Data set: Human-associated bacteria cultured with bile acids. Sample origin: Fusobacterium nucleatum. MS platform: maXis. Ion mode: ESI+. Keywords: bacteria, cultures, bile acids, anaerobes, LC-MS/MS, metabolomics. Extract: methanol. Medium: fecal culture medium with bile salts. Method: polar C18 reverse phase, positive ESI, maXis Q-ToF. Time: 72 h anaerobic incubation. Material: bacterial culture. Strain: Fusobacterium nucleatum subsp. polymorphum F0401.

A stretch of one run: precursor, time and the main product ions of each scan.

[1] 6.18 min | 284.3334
>70% at m/z 284.3299.
10-30% at m/z 202.8647, 149.0944, 124.9637, 250.9988.
<10% at m/z 115.9569, 154.9416, 215.8863, 180.9210, 104.1040.

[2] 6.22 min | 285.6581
>70% at m/z 184.0748, 224.0536.
30-70% at m/z 162.9483, 258.0491, 121.1015, 96.0781, 177.0579, 243.1346, 109.1041, 151.0707.

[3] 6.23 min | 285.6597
>70% at m/z 174.0046, 217.0074, 203.1403.
30-70% at m/z 236.9843, 135.9238, 230.8901, 194.9349, 228.9418, 148.0064, 99.0807.

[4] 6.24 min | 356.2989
>70% at m/z 119.0849, 147.1171, 105.0691, 107.0872, 133.1001.
30-70% at m/z 121.1018, 149.0681, 101.0406, 184.0072, 250.1138.

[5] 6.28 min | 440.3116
>70% at m/z 266.2854.
30-70% at m/z 284.2952, 364.2606.
10-30% at m/z 340.3243, 267.2855, 438.3025, 283.2650, 341.3306, 283.1583, 216.9904.

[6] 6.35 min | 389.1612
>70% at m/z 247.0452.
30-70% at m/z 287.0572, 229.0355.
10-30% at m/z 323.0759, 91.0531, 211.0226, 305.0635, 306.0753.
<10% at m/z 230.0330, 324.0827.

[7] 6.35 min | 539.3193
>70% at m/z 539.3185.
<10% at m/z 146.9791, 341.3188, 283.2625, 340.3236, 123.1154, 215.9638, 496.2607, 185.0728, 117.9594.

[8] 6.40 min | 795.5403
>70% at m/z 795.5446.
10-30% at m/z 136.0076, 401.1476, 429.1633, 776.0592, 384.7679, 713.0292, 793.6423, 106.1126, 158.9598.

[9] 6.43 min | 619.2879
>70% at m/z 540.0064.
30-70% at m/z 477.9916, 558.0187.
10-30% at m/z 475.9924, 393.9692, 455.9858, 413.9770.
<10% at m/z 541.0094, 289.9453, 331.9538.

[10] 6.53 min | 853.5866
>70% at m/z 853.5868.
10-30% at m/z 226.9517, 670.6039, 569.2087, 615.1357, 358.9890, 724.7893, 248.9149, 829.4285, 296.1243.

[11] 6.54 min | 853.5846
>70% at m/z 853.5861.
<10% at m/z 207.0914, 693.0526, 385.2428, 345.9917, 343.1325, 567.1320, 248.9444, 536.0021, 127.0363.

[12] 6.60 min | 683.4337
>70% at m/z 683.4377.
10-30% at m/z 344.7495, 162.0448, 450.9668, 487.2747, 332.3064.
<10% at m/z 86.0949, 168.0548, 488.2738, 434.2896.

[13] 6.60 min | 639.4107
>70% at m/z 639.4073.
10-30% at m/z 366.2182.
<10% at m/z 123.0248, 344.1340, 467.2885, 393.1792, 577.1838, 255.1572, 420.2841, 348.2169.

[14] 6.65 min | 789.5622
>70% at m/z 184.0745.
30-70% at m/z 789.5665.
<10% at m/z 342.9932, 86.0960, 128.9494, 115.9648, 365.7617, 769.0309, 290.1154, 365.0194.

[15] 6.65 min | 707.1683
>70% at m/z 707.1654.
30-70% at m/z 184.0751.
10-30% at m/z 328.0650.
<10% at m/z 305.0582, 360.1196, 297.1744, 152.9863, 287.0116, 133.9839, 433.2388.

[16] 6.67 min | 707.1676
>70% at m/z 707.1671.
30-70% at m/z 184.0721.
<10% at m/z 565.5636, 220.9683, 355.0727, 189.0861, 526.3736, 290.1410, 573.1676, 666.2714.

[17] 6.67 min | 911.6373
>70% at m/z 911.6336.
10-30% at m/z 388.1544, 601.0118, 402.8175, 239.0123, 244.8954, 881.2406, 446.8940, 720.0835, 572.3543.

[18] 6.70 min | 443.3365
>70% at m/z 443.3299.
10-30% at m/z 184.2111, 112.0807, 321.8290, 177.1164, 298.1849, 261.1866, 359.0291, 128.9491, 221.1460.

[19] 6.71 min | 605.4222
>70% at m/z 605.4174.
30-70% at m/z 467.3721.
10-30% at m/z 109.1014, 200.9529, 597.7113, 127.0744, 267.1215, 347.1487, 216.9197, 343.7785.

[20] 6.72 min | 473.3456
>70% at m/z 473.3427.
30-70% at m/z 307.1087.
10-30% at m/z 363.1751, 251.0450.
<10% at m/z 252.0503, 471.3646, 249.7944, 226.0857, 184.0693, 213.0544.

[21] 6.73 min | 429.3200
>70% at m/z 429.3150.
10-30% at m/z 158.9634, 182.8976.
<10% at m/z 90.9755, 184.8905, 220.9576, 271.1049, 153.0368, 91.0529, 161.0807.

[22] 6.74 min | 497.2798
>70% at m/z 497.2763.
10-30% at m/z 90.9750, 226.9593, 184.0755, 258.2232, 331.0064, 241.0795, 441.2115, 83.0568, 474.3451.

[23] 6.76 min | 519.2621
>70% at m/z 519.2587.
30-70% at m/z 517.3731.
10-30% at m/z 104.1096, 264.2670, 265.2646, 184.8858, 124.9985, 184.0749.
<10% at m/z 252.2684, 282.2811.

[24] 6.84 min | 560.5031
>70% at m/z 560.5000.
10-30% at m/z 90.9769.
<10% at m/z 423.2474, 429.1664, 452.3716, 367.3777, 152.0677, 227.9648, 228.9602, 267.1249.

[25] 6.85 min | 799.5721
>70% at m/z 355.2646.
30-70% at m/z 184.0733, 356.2685.
10-30% at m/z 373.2703.
<10% at m/z 337.2535, 374.2732, 185.1342, 357.2769, 264.2834, 319.2479.

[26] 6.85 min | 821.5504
>70% at m/z 184.0733.
30-70% at m/z 821.5533.
10-30% at m/z 185.0735.
<10% at m/z 86.0965, 267.2793, 679.1342, 388.8521, 613.8525, 104.1050, 343.2177.

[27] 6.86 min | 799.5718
>70% at m/z 355.2637, 184.0724.
10-30% at m/z 356.2698.
<10% at m/z 373.2774, 245.1579, 124.9986, 247.1689, 337.2625, 745.5494, 727.5564.

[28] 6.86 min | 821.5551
>70% at m/z 184.0744.
30-70% at m/z 821.5551.
10-30% at m/z 185.0781.
<10% at m/z 124.9989, 342.8737, 817.6676, 377.1880, 158.9898, 358.0711, 188.9264.

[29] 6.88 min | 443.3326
>70% at m/z 443.3386.
10-30% at m/z 166.0578, 124.0851.
<10% at m/z 167.0567, 294.2823, 79.0524, 123.0779, 249.1883, 94.0636, 368.9781.

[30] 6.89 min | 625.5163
>70% at m/z 622.0284.
10-30% at m/z 623.0316, 540.0050.
<10% at m/z 477.9930, 475.9951, 558.0159, 351.9584, 455.9891, 393.9698, 413.9742.

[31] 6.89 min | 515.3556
>70% at m/z 515.3573.
10-30% at m/z 264.2660, 256.2637, 283.2571, 184.8873, 257.2709, 201.9239, 121.0614.
<10% at m/z 173.9623, 174.9362.

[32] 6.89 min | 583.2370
>70% at m/z 287.0236, 269.0138.
10-30% at m/z 415.2826, 288.0214, 226.1798, 305.0397, 346.7978, 209.0271, 281.1804, 277.1772.

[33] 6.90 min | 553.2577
>70% at m/z 553.2580.
10-30% at m/z 550.6332, 419.1812.
<10% at m/z 551.6307, 137.1429, 283.2609, 551.3465, 281.3016, 183.0648, 198.9731.

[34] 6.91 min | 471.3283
>70% at m/z 471.3300.
10-30% at m/z 142.9441, 193.0824, 428.2762, 430.2950, 154.0869, 284.8169, 139.0735, 167.9949, 240.1267.

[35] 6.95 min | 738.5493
>70% at m/z 738.5496.
<10% at m/z 735.5325, 673.4962, 184.0771, 691.4996, 221.1387, 158.9639, 736.4768, 735.4695, 498.1658.

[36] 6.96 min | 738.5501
>70% at m/z 738.5475.
<10% at m/z 184.0703, 673.5046, 600.3813, 508.4588, 736.5347, 185.0803, 735.6512, 117.0903, 559.4830.

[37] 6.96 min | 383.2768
>70% at m/z 383.2807.
10-30% at m/z 253.1950, 217.1308, 123.0419, 83.0610, 169.0457, 241.1268, 381.3391, 378.2127, 121.0994.

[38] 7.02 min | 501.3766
>70% at m/z 501.3744.
10-30% at m/z 158.9661.
<10% at m/z 226.9483, 184.8899, 90.9759, 240.2335, 499.3525, 430.1976, 252.8874, 102.0911.
